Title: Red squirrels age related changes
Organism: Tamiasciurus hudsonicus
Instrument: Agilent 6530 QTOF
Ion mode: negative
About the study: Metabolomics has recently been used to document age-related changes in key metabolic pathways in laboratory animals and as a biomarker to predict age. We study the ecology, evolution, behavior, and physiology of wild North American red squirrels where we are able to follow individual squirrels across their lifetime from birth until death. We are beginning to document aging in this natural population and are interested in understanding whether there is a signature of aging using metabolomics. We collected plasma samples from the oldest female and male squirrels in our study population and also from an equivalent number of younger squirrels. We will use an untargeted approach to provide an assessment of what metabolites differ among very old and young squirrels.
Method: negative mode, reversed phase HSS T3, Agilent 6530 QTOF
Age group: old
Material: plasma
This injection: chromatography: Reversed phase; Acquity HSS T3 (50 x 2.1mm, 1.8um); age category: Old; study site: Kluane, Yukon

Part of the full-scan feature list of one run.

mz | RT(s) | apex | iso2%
889.584 | 1355 | 1.9e4 | -
609.491 | 1355 | 1.9e4 | 17
623.506 | 1355 | 1.4e4 | 20
682.391 | 1355 | 1.2e4 | -
891.578 | 1355 | 1.2e4 | 34
657.368 | 1355 | 8.4e3 | -
800.581 | 1356 | 2.3e4 | -
558.334 | 1356 | 3.8e4 | 34
568.364 | 1357 | 3.0e5 | 6
636.353 | 1357 | 1.4e4 | -
480.311 | 1357 | 2.6e4 | -
451.343 | 1357 | 2.6e4 | -
413.307 | 1358 | 1.5e4 | -
722.426 | 1358 | 1.5e4 | 27
704.406 | 1358 | 9.5e3 | -
253.217 | 1359 | 4.3e4 | -
552.368 | 1359 | 2.5e4 | -
692.415 | 1359 | 1.6e4 | 32
622.376 | 1359 | 8.3e3 | -
636.386 | 1359 | 6.4e4 | -
417.302 | 1360 | 2.0e5 | -
940.666 | 1360 | 1.5e4 | -
401.291 | 1361 | 1.1e4 | -
558.334 | 1361 | 5.0e4 | 36
568.364 | 1362 | 7.3e5 | 6
480.311 | 1362 | 2.8e5 | 4
241.217 | 1362 | 1.5e4 | -
508.342 | 1363 | 9.0e3 | -
698.426 | 1363 | 2.2e4 | 13
636.355 | 1363 | 1.5e4 | -
327.233 | 1364 | 8.2e4 | 4
852.563 | 1364 | 7.6e3 | -
666.399 | 1364 | 8.7e3 | -
629.455 | 1364 | 7.7e3 | -
303.234 | 1365 | 4.4e5 | 2
401.291 | 1365 | 3.3e4 | 4
635.520 | 1365 | 2.5e4 | -
371.221 | 1365 | 2.4e4 | -
605.454 | 1365 | 2.3e4 | -
433.333 | 1365 | 2.0e4 | -
802.597 | 1365 | 2.0e4 | -
919.631 | 1365 | 1.1e4 | -
419.316 | 1365 | 1.1e4 | -
279.233 | 1366 | 1.8e6 | 2
347.221 | 1366 | 9.5e4 | 3
581.456 | 1366 | 6.8e4 | 10
315.209 | 1366 | 4.8e4 | 35
611.509 | 1366 | 3.8e4 | 17
625.524 | 1366 | 3.7e4 | 14
311.169 | 1366 | 2.7e4 | -
642.396 | 1366 | 2.5e4 | 21
325.239 | 1366 | 2.5e4 | -
431.317 | 1366 | 2.3e4 | -
895.633 | 1366 | 2.2e4 | 56
379.159 | 1366 | 2.1e4 | 9
559.473 | 1366 | 1.7e4 | -
452.188 | 1366 | 1.4e4 | 11
337.191 | 1366 | 1.4e4 | -
398.133 | 1366 | 1.1e4 | 41
661.401 | 1366 | 9.7e3 | 59
686.422 | 1366 | 2.8e4 | -
594.378 | 1366 | 1.6e4 | 10
649.446 | 1366 | 1.0e4 | -
916.556 | 1368 | 7.9e3 | -
464.315 | 1370 | 2.0e4 | -
950.563 | 1370 | 1.2e4 | 38
445.333 | 1370 | 6.1e4 | 8
391.289 | 1371 | 5.3e4 | -
582.379 | 1371 | 4.4e4 | 6
846.516 | 1371 | 1.1e4 | -
890.544 | 1371 | 1.2e4 | -
718.432 | 1371 | 8.8e3 | -
466.331 | 1373 | 2.2e4 | 13
587.508 | 1373 | 1.5e4 | -
651.536 | 1373 | 1.0e4 | 20
255.234 | 1373 | 5.5e5 | 2
305.249 | 1373 | 2.2e5 | 3
479.375 | 1373 | 1.1e5 | 6
323.221 | 1373 | 5.8e4 | 3
601.523 | 1373 | 4.0e4 | 15
638.423 | 1373 | 3.4e4 | 16
533.456 | 1373 | 3.3e4 | -
301.238 | 1373 | 3.1e4 | 13
515.352 | 1373 | 3.0e4 | 36
373.237 | 1373 | 1.9e4 | -
583.470 | 1373 | 1.6e4 | -
428.187 | 1373 | 1.5e4 | 13
594.396 | 1373 | 1.3e4 | -
511.473 | 1373 | 1.2e4 | -
355.159 | 1373 | 1.1e4 | 12
688.436 | 1373 | 9.3e3 | 24
823.632 | 1373 | 8.1e3 | 62
313.194 | 1373 | 7.7e3 | -
595.409 | 1373 | 7.6e3 | -
329.249 | 1374 | 9.1e4 | 3
397.235 | 1374 | 1.1e4 | -
607.455 | 1374 | 7.8e3 | -
732.447 | 1374 | 8.6e3 | -
872.533 | 1375 | 1.6e4 | -
880.590 | 1375 | 3.4e4 | 21
896.584 | 1375 | 1.2e4 | -
597.360 | 1377 | 8.9e3 | -
281.249 | 1378 | 1.6e6 | 2
349.236 | 1378 | 9.8e4 | 4
585.487 | 1378 | 8.3e4 | 9
627.540 | 1378 | 5.7e4 | 14
317.225 | 1378 | 4.4e4 | 32
327.254 | 1378 | 4.0e4 | 8
646.428 | 1378 | 3.3e4 | 19
563.504 | 1378 | 2.7e4 | -
381.174 | 1378 | 2.5e4 | 9
381.257 | 1378 | 1.6e4 | 34
339.208 | 1378 | 1.5e4 | 30
522.287 | 1378 | 1.4e4 | -
665.430 | 1378 | 1.2e4 | 48
400.148 | 1378 | 1.1e4 | -
653.474 | 1378 | 1.0e4 | -
595.345 | 1378 | 9.8e3 | -
926.702 | 1378 | 9.4e3 | 38
704.434 | 1378 | 7.5e3 | 23
690.454 | 1378 | 4.3e4 | 18
901.679 | 1378 | 3.1e4 | 53
454.203 | 1378 | 1.9e4 | 9
659.550 | 1379 | 1.9e4 | 41
905.829 | 1379 | 1.5e4 | 21
669.579 | 1379 | 1.3e4 | 13
850.545 | 1379 | 1.9e4 | -
596.393 | 1380 | 1.7e4 | -
331.264 | 1380 | 2.4e4 | -
856.535 | 1381 | 1.2e4 | -
876.559 | 1382 | 1.5e4 | -
834.549 | 1383 | 3.0e4 | 16
269.248 | 1383 | 1.7e4 | -
830.520 | 1383 | 1.0e4 | -
307.264 | 1384 | 4.9e4 | 3
375.252 | 1384 | 8.8e3 | -
874.546 | 1385 | 1.1e4 | -
480.218 | 1385 | 9.4e3 | -
832.535 | 1385 | 4.5e4 | -
918.570 | 1386 | 2.2e4 | -
902.570 | 1386 | 1.3e4 | -
860.562 | 1387 | 1.8e4 | -
858.551 | 1388 | 4.6e4 | -
848.533 | 1388 | 8.6e3 | -
900.559 | 1389 | 3.3e4 | -
842.554 | 1389 | 1.1e4 | 32
144.923 | 1391 | 8.6e3 | -
217.952 | 1392 | 1.0e4 | 7
878.577 | 1393 | 2.9e4 | 18
456.219 | 1393 | 2.2e4 | -
884.563 | 1393 | 1.0e4 | -
412.193 | 1393 | 1.0e4 | -
283.265 | 1394 | 3.6e5 | 2
351.252 | 1394 | 4.8e4 | 3
589.519 | 1394 | 3.1e4 | 9
694.486 | 1394 | 2.9e4 | 18
907.727 | 1394 | 2.8e4 | 54
650.459 | 1394 | 2.3e4 | 18
383.190 | 1394 | 1.9e4 | 11
329.270 | 1394 | 1.4e4 | -
669.462 | 1394 | 1.3e4 | 46
834.552 | 1395 | 8.5e4 | 15
824.523 | 1395 | 1.2e4 | 50
902.552 | 1396 | 1.0e4 | -
818.556 | 1397 | 3.6e4 | 14
309.280 | 1399 | 3.7e4 | -
858.551 | 1399 | 2.5e4 | -
377.267 | 1399 | 1.0e4 | 8
482.234 | 1399 | 1.1e4 | 11
862.578 | 1400 | 3.9e4 | 15
844.569 | 1400 | 1.6e4 | 30
860.567 | 1403 | 6.4e4 | -
850.539 | 1403 | 9.6e3 | -
928.555 | 1403 | 8.2e3 | -
848.562 | 1403 | 9.4e3 | -
816.541 | 1405 | 2.6e4 | -
842.556 | 1407 | 1.3e4 | -
774.530 | 1413 | 1.5e4 | 17
862.583 | 1413 | 1.8e5 | 13
930.569 | 1413 | 1.9e4 | 20
852.553 | 1413 | 1.9e4 | 45
693.495 | 1415 | 1.4e4 | 26
846.587 | 1416 | 5.4e4 | 15
914.576 | 1416 | 8.4e3 | 17
886.580 | 1418 | 5.0e4 | -
954.567 | 1418 | 8.4e3 | -
870.586 | 1419 | 1.1e4 | 33
719.534 | 1420 | 8.3e3 | 15
311.296 | 1420 | 3.2e4 | 3
484.250 | 1420 | 1.8e4 | 10
888.597 | 1424 | 1.8e4 | 17
745.551 | 1426 | 2.3e4 | 12
844.572 | 1427 | 3.8e4 | -
695.511 | 1430 | 8.8e3 | 18
798.532 | 1431 | 1.9e4 | 15
886.579 | 1432 | 2.9e4 | -
733.551 | 1432 | 2.3e4 | 12
144.923 | 1434 | 1.0e4 | -
421.227 | 1434 | 2.9e4 | -
130.944 | 1435 | 4.2e4 | 5
100.934 | 1435 | 3.1e4 | -
446.378 | 1435 | 1.9e4 | 6
325.185 | 1435 | 1.9e4 | 7
293.179 | 1435 | 9.6e3 | 7
581.367 | 1436 | 5.7e5 | 41
305.180 | 1436 | 9.8e4 | 7
591.395 | 1436 | 4.9e4 | 13
848.548 | 1437 | 1.0e4 | 21
774.532 | 1437 | 1.4e4 | 21
744.564 | 1438 | 1.2e4 | 17
824.546 | 1440 | 9.7e4 | 14
892.533 | 1440 | 1.8e4 | 16
814.517 | 1440 | 1.2e4 | 42
217.952 | 1442 | 1.9e4 | -
800.546 | 1443 | 7.0e4 | 13
868.534 | 1443 | 1.2e4 | -
790.519 | 1444 | 8.1e3 | 53
659.514 | 1445 | 8.8e3 | 11
747.568 | 1446 | 2.5e5 | 11
737.537 | 1446 | 2.5e4 | 44
815.554 | 1447 | 2.3e4 | -
918.549 | 1450 | 1.0e4 | 19
788.975 | 1450 | 1.0e4 | -
850.562 | 1450 | 6.6e4 | 15
788.545 | 1451 | 1.3e4 | -
339.327 | 1452 | 5.6e4 | 3
407.314 | 1452 | 1.2e4 | -
468.255 | 1452 | 8.0e3 | 10
800.548 | 1453 | 1.7e5 | 13
738.509 | 1453 | 1.6e4 | -
790.521 | 1453 | 1.4e4 | 37
868.534 | 1455 | 1.1e4 | -
773.580 | 1455 | 8.0e3 | -
776.544 | 1457 | 1.2e4 | 15
749.582 | 1459 | 2.1e4 | 13
894.548 | 1459 | 1.5e4 | 17
850.562 | 1461 | 4.3e4 | -
876.578 | 1461 | 1.6e4 | 19
761.582 | 1462 | 9.1e3 | -
173.926 | 1463 | 7.8e3 | -
852.577 | 1463 | 3.5e4 | 16
816.534 | 1464 | 1.5e4 | 50
826.563 | 1465 | 2.4e5 | 13
738.509 | 1466 | 5.5e4 | 15
746.513 | 1467 | 1.1e4 | 16
802.563 | 1468 | 4.5e5 | 12
714.509 | 1468 | 1.1e5 | 10
582.511 | 1469 | 5.1e4 | 8
792.532 | 1469 | 2.2e4 | 44
788.524 | 1469 | 1.4e4 | 19
696.498 | 1469 | 7.6e3 | 17
814.560 | 1470 | 9.3e3 | 25
870.548 | 1471 | 1.3e4 | 18
217.952 | 1472 | 1.1e4 | -
920.564 | 1472 | 8.9e3 | 17
852.578 | 1473 | 1.1e5 | 14
842.548 | 1473 | 8.7e3 | 48
764.524 | 1475 | 3.6e4 | 16
828.578 | 1476 | 2.6e5 | 13
740.525 | 1476 | 9.7e4 | 13
820.549 | 1477 | 8.7e3 | -
173.929 | 1477 | 8.3e3 | -
896.565 | 1478 | 1.5e4 | 16
775.597 | 1481 | 6.2e4 | 14
746.515 | 1481 | 2.0e4 | -
687.545 | 1481 | 1.7e4 | 13
504.271 | 1481 | 1.1e4 | 12
740.525 | 1481 | 8.7e4 | 18
325.185 | 1481 | 2.3e4 | 7
112.986 | 1482 | 9.3e4 | 1
885.552 | 1482 | 3.8e4 | -
852.578 | 1482 | 3.6e4 | -
887.566 | 1482 | 3.3e4 | 22
518.289 | 1482 | 2.7e4 | 8
861.552 | 1482 | 2.3e4 | 24
818.551 | 1482 | 1.9e4 | -
833.523 | 1482 | 1.7e4 | -
485.274 | 1482 | 1.5e4 | -
728.529 | 1482 | 1.4e4 | 16
857.523 | 1482 | 1.4e4 | 26
773.537 | 1482 | 1.3e4 | -
810.565 | 1482 | 1.2e4 | -
486.278 | 1482 | 8.9e3 | 26
465.305 | 1482 | 7.6e3 | 11
764.526 | 1482 | 6.7e4 | 23
144.923 | 1482 | 2.2e4 | -
657.475 | 1482 | 2.2e4 | 13
768.554 | 1482 | 1.2e4 | 23
542.289 | 1482 | 8.9e3 | 15
647.446 | 1482 | 8.5e3 | 42
812.578 | 1482 | 7.9e3 | -
878.592 | 1483 | 3.3e4 | 19
710.515 | 1483 | 2.5e4 | 18
722.515 | 1483 | 1.3e5 | 19
584.527 | 1483 | 6.8e4 | 9
574.497 | 1483 | 1.8e4 | 38
790.536 | 1483 | 1.8e4 | -
130.944 | 1484 | 5.4e4 | -
514.276 | 1484 | 4.6e4 | -
100.934 | 1484 | 4.5e4 | -
840.577 | 1484 | 3.0e4 | 22
752.527 | 1484 | 1.6e4 | -
772.531 | 1484 | 1.1e4 | -
778.560 | 1485 | 2.1e4 | 17
628.552 | 1485 | 7.5e3 | 12
854.593 | 1486 | 5.1e4 | 15
816.577 | 1487 | 4.8e4 | -
728.526 | 1488 | 8.4e3 | 14
828.578 | 1490 | 2.1e5 | 14
740.525 | 1490 | 5.7e4 | 14
818.553 | 1490 | 1.7e4 | -
748.529 | 1493 | 1.8e4 | 17
794.548 | 1494 | 1.7e4 | 48
804.578 | 1494 | 2.0e5 | 13
716.524 | 1494 | 1.2e4 | 13
367.358 | 1495 | 3.5e4 | 4
435.346 | 1495 | 1.0e4 | -
872.564 | 1496 | 1.6e4 | 16
838.598 | 1499 | 1.8e4 | 17
878.592 | 1500 | 4.2e4 | 25
217.952 | 1500 | 1.4e4 | 6
946.579 | 1500 | 7.7e3 | -
173.927 | 1501 | 8.8e3 | -
898.578 | 1502 | 7.9e3 | 24
790.550 | 1502 | 8.4e3 | -
922.580 | 1503 | 8.6e3 | 16
659.490 | 1504 | 2.7e4 | 13
844.565 | 1504 | 1.6e4 | 45
854.595 | 1505 | 2.7e5 | 14
726.545 | 1505 | 9.0e3 | 16
766.542 | 1507 | 2.6e5 | 12
830.594 | 1509 | 3.1e5 | 13
742.542 | 1510 | 5.4e5 | 11
724.529 | 1511 | 5.8e4 | 14
820.564 | 1511 | 1.9e4 | 43
610.542 | 1512 | 1.7e4 | 9
898.580 | 1514 | 1.5e4 | 17
880.608 | 1515 | 1.1e4 | 20
173.930 | 1516 | 1.0e4 | -
818.592 | 1518 | 1.2e4 | -
217.952 | 1518 | 1.3e4 | -
814.598 | 1521 | 1.1e4 | 17
726.546 | 1522 | 1.8e4 | 13
790.597 | 1524 | 9.1e3 | 17
803.629 | 1526 | 3.1e4 | 14
844.607 | 1527 | 1.2e4 | -
880.608 | 1527 | 1.1e4 | -
846.583 | 1528 | 1.0e4 | -
661.505 | 1529 | 8.9e3 | 13
651.476 | 1529 | 8.6e3 | 41
856.609 | 1529 | 9.9e4 | 16
750.545 | 1530 | 2.8e4 | 15
924.595 | 1531 | 1.4e4 | -
868.608 | 1532 | 8.4e3 | 21
806.591 | 1533 | 1.4e4 | 16
656.583 | 1535 | 9.1e3 | 11
726.544 | 1536 | 1.3e4 | 15
844.607 | 1536 | 2.8e4 | 23
912.593 | 1536 | 7.5e3 | 24
840.613 | 1540 | 1.7e4 | 20
752.561 | 1543 | 2.8e4 | 13
832.609 | 1544 | 1.1e5 | 14
900.595 | 1544 | 1.5e4 | -
822.578 | 1544 | 1.4e4 | 44
173.929 | 1544 | 9.8e3 | -
129.936 | 1544 | 8.8e3 | -
744.554 | 1545 | 1.5e4 | 14
816.613 | 1545 | 1.7e4 | 16
728.560 | 1546 | 4.5e4 | 12
855.659 | 1550 | 1.1e4 | 19
926.611 | 1560 | 7.9e3 | 20
858.624 | 1560 | 2.3e4 | 19
638.573 | 1571 | 8.1e3 | 12
628.545 | 1571 | 1.7e4 | 38
724.519 | 1572 | 1.5e4 | 20
653.492 | 1573 | 1.5e4 | 42
465.305 | 1582 | 1.4e4 | 11
831.660 | 1590 | 3.0e4 | 15
899.647 | 1590 | 9.8e3 | 15
857.676 | 1598 | 2.2e4 | 16
770.562 | 1604 | 1.4e4 | 20
655.508 | 1626 | 1.0e4 | 45
845.677 | 1631 | 1.3e4 | 19
784.577 | 1648 | 7.9e3 | 21
656.576 | 1655 | 1.9e4 | 40
666.605 | 1655 | 7.6e3 | 13
752.551 | 1656 | 2.0e4 | 20
473.284 | 1667 | 1.4e5 | 6
859.691 | 1678 | 1.6e4 | 16
798.592 | 1701 | 8.8e3 | 24
766.566 | 1709 | 1.6e4 | 21
670.591 | 1709 | 1.6e4 | 42
684.607 | 1775 | 2.9e4 | 43
780.582 | 1775 | 2.7e4 | -
694.636 | 1775 | 1.1e4 | 13
